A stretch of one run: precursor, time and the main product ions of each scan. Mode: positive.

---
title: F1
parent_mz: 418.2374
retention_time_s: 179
Mz: [147.0912, 175.0885, 193.0700, 193.0998, 207.1140, 293.1512, 294.1580, 295.1600]
rel_int: [6, 7, 6, 11, 5, 23, 100, 28]

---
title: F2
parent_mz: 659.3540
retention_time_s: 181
Mz: [157.1007, 175.0701, 226.1602, 228.0995, 229.1529, 246.1127, 334.1484, 602.0314, 651.3636, 659.3586]
rel_int: [21, 14, 44, 28, 46, 19, 12, 19, 17, 100]

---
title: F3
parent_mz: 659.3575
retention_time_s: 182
Mz: [147.0789, 157.0591, 226.1538, 228.1007, 229.1571, 230.1588, 246.1107, 333.1368, 412.2535, 659.3604]
rel_int: [7, 18, 20, 33, 54, 9, 11, 9, 8, 100]

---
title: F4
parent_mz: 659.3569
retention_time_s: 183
Mz: [157.0639, 175.0699, 226.1590, 228.0996, 229.1541, 246.1062, 313.1862, 325.2224, 333.1435, 659.3561]
rel_int: [11, 13, 8, 19, 41, 9, 10, 13, 7, 100]

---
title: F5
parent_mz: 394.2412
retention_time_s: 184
Mz: [226.1524, 229.1539, 258.1335, 285.1283, 302.0498, 314.6941, 328.6935, 347.2512, 349.0206, 394.2380]
rel_int: [16, 42, 14, 15, 17, 18, 14, 14, 14, 100]

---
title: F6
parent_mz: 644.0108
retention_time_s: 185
Mz: [183.0047, 303.1452, 422.5082, 436.5282, 471.2407, 533.0290, 602.0178, 640.9995, 641.5062, 644.0133]
rel_int: [3, 3, 3, 3, 4, 3, 10, 13, 7, 100]

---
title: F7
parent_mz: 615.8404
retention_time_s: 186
Mz: [131.0813, 226.1512, 229.1538, 243.9437, 246.9204, 247.9341, 493.2933, 493.7895, 540.0037, 615.8405]
rel_int: [49, 33, 84, 41, 65, 40, 33, 30, 31, 100]

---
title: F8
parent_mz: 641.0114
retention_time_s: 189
Mz: [124.9784, 149.0606, 355.0679, 365.2229, 373.9666, 482.2597, 522.1976, 586.5312, 602.0293, 641.0028]
rel_int: [14, 14, 15, 14, 14, 15, 15, 14, 51, 100]

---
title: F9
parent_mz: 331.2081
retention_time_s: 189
Mz: [119.0482, 130.0502, 149.0627, 214.8707, 229.1346, 237.0743, 301.0376, 303.1876, 329.2029, 331.2092]
rel_int: [11, 7, 9, 8, 7, 8, 10, 12, 9, 100]

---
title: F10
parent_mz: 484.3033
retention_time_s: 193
Mz: [156.0752, 187.1070, 191.1240, 231.0668, 240.1990, 316.1158, 327.6820, 366.1714, 433.4528, 484.3036]
rel_int: [28, 12, 10, 12, 14, 10, 10, 10, 11, 100]

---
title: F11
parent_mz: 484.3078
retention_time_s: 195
Mz: [187.1048, 243.0905, 268.9740, 337.0962, 378.1607, 379.1635, 438.3012, 477.6570, 478.9657, 484.3062]
rel_int: [12, 14, 8, 8, 15, 11, 13, 8, 7, 100]

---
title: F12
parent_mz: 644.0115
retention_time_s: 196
Mz: [315.0456, 475.1619, 507.0849, 578.6522, 602.0238, 603.0334, 641.0070, 641.3067, 641.5027, 644.0110]
rel_int: [3, 2, 3, 3, 7, 3, 18, 5, 3, 100]

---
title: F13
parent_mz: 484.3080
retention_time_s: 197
Mz: [156.0748, 159.1036, 378.1590, 379.1779, 395.0312, 438.2977, 440.3063, 466.3052, 481.7916, 484.3010]
rel_int: [9, 6, 8, 7, 6, 14, 6, 6, 8, 100]

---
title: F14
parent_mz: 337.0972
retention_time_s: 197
Mz: [96.0793, 217.0620, 231.1388, 257.1346, 273.1317, 303.1421, 311.0093, 312.9219, 313.1688, 331.2163]
rel_int: [64, 50, 52, 64, 56, 98, 53, 52, 56, 100]

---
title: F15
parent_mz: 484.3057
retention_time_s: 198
Mz: [156.0790, 166.0848, 349.1335, 366.2118, 420.2767, 438.2902, 466.2964, 467.2885, 482.0341, 484.3056]
rel_int: [16, 6, 6, 10, 5, 11, 13, 7, 5, 100]

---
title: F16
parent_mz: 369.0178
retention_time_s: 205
Mz: [182.9705, 247.9365, 303.1845, 308.2495, 309.9525, 329.9995, 349.0068, 360.0022, 367.1788, 367.2480]
rel_int: [63, 73, 75, 59, 61, 59, 63, 100, 68, 70]

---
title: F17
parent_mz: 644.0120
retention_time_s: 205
Mz: [195.0708, 285.1678, 429.2378, 449.1450, 480.3502, 532.2232, 563.5519, 602.0214, 641.0027, 644.0089]
rel_int: [6, 8, 5, 6, 6, 5, 5, 22, 28, 100]

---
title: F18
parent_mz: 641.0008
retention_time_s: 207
Mz: [366.0914, 453.0753, 471.4557, 521.8616, 541.9994, 565.5933, 602.0143, 620.8066, 637.9562, 641.0013]
rel_int: [24, 25, 21, 20, 22, 28, 62, 20, 23, 100]

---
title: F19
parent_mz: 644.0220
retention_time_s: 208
Mz: [495.1243, 539.1758, 558.0927, 567.0193, 602.0186, 640.9992, 641.2309, 641.3611, 641.5103, 642.5124]
rel_int: [22, 23, 19, 19, 39, 75, 29, 21, 100, 20]

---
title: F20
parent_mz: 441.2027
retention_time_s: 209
Mz: [117.0309, 145.0285, 177.0535, 178.0595, 247.1371, 265.1552, 291.1194, 330.9258, 429.4824, 441.1974]
rel_int: [9, 29, 100, 15, 10, 87, 10, 9, 9, 62]

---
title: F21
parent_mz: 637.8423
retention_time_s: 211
Mz: [120.0807, 213.1607, 229.1544, 230.1536, 341.2172, 355.1633, 545.3157, 583.3088, 602.0267, 635.5155]
rel_int: [20, 8, 100, 10, 10, 25, 10, 26, 21, 9]

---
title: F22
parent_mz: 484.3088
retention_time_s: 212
Mz: [110.0699, 117.9959, 130.9998, 210.1340, 397.2249, 439.3262, 440.3196, 467.7420, 482.3241, 484.3060]
rel_int: [6, 9, 6, 6, 7, 8, 9, 7, 7, 100]

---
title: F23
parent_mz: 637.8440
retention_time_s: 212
Mz: [115.0849, 185.1653, 229.1555, 230.1550, 254.1430, 341.2169, 358.1982, 545.3050, 583.3124, 637.8479]
rel_int: [10, 18, 100, 17, 14, 10, 14, 22, 26, 20]

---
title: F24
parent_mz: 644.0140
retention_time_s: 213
Mz: [208.0638, 230.9075, 273.9228, 420.0794, 499.2339, 602.0205, 622.0156, 641.0010, 642.2888, 644.0120]
rel_int: [9, 9, 10, 11, 10, 23, 15, 41, 11, 100]

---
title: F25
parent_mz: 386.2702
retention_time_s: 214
Mz: [172.1083, 183.1147, 211.1502, 247.9361, 285.1867, 309.0690, 314.7713, 324.0905, 358.0686, 386.2680]
rel_int: [8, 11, 8, 8, 9, 11, 11, 8, 11, 100]

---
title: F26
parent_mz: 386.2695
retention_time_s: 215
Mz: [183.1206, 188.9975, 233.1501, 298.8393, 301.1440, 303.1809, 311.1992, 360.1346, 367.1496, 386.2714]
rel_int: [11, 11, 18, 11, 15, 14, 23, 12, 13, 100]

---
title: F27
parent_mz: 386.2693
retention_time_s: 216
Mz: [168.1762, 247.1774, 248.1583, 311.1938, 351.2414, 353.2439, 368.2531, 369.2697, 371.2523, 386.2664]
rel_int: [12, 10, 9, 9, 9, 11, 12, 11, 10, 100]

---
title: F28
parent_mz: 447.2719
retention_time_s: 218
Mz: [159.1144, 173.0117, 299.0300, 372.0674, 376.0179, 389.1957, 430.3369, 437.2657, 444.3046, 447.2741]
rel_int: [7, 6, 8, 10, 6, 7, 7, 6, 12, 100]

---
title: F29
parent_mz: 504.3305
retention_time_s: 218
Mz: [86.0961, 133.0989, 208.1331, 217.7960, 260.2201, 342.2033, 469.3099, 502.2947, 502.3255, 504.3298]
rel_int: [7, 4, 4, 4, 4, 7, 5, 6, 7, 100]

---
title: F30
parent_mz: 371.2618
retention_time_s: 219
Mz: [121.0598, 145.1003, 159.1173, 225.1668, 245.9378, 247.9318, 348.0073, 351.9724, 353.2455, 371.2584]
rel_int: [31, 30, 36, 32, 29, 33, 62, 34, 95, 100]

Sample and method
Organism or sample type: Homo sapiens
MS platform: impact
Preparation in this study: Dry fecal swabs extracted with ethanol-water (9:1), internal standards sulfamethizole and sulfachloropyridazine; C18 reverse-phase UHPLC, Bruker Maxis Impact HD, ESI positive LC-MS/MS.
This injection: material: feces; method: C18 reverse phase, ESI positive, Maxis Impact HD; time: day 6; clinical group: healthy; extract: ethanol-water (9:1)
Dataset: Malawi Legume Study
Repository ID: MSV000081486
